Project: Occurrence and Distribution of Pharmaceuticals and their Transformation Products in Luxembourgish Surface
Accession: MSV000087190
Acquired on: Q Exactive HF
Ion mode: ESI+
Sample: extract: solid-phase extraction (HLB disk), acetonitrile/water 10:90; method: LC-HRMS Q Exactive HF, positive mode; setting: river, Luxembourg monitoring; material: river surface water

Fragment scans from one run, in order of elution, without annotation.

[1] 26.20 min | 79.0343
strong (>30%): 61.0108 63.9979
medium (5-30%): 62.0187
weak (<5%): 62.9901

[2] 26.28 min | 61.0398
strong (>30%): 61.0109 61.0399 61.0650
medium (5-30%): 61.0844

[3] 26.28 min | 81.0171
strong (>30%): 65.9937 81.0172
medium (5-30%): 63.0066
weak (<5%): 64.0144 64.9859 79.0543

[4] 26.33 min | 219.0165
strong (>30%): 159.0134
medium (5-30%): 130.9820 141.0006 144.9977 173.0290 219.0167
weak (<5%): 95.0492 116.9664 176.9697 205.0009

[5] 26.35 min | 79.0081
strong (>30%): 61.0108 63.9979
medium (5-30%): 62.0187
weak (<5%): 62.9901

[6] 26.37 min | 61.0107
strong (>30%): 61.0109 61.0399
medium (5-30%): 61.0651 61.0844

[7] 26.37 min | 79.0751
strong (>30%): 61.0109 63.9979
medium (5-30%): 62.0187
weak (<5%): 62.9901

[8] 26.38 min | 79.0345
strong (>30%): 61.0109 63.9979
medium (5-30%): 62.0187
weak (<5%): 62.9901

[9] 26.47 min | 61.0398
strong (>30%): 61.0109 61.0399 61.0651
medium (5-30%): 61.0844

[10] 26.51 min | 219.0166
strong (>30%): 159.0134
medium (5-30%): 130.9821 141.0006 144.9978 173.0291 219.0168
weak (<5%): 95.0493 116.9665 173.1331 176.9699

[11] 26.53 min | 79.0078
strong (>30%): 61.0109 63.9979
medium (5-30%): 62.0187
weak (<5%): 62.9901

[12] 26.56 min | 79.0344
strong (>30%): 61.0108 63.9979
medium (5-30%): 62.0187
weak (<5%): 62.9901
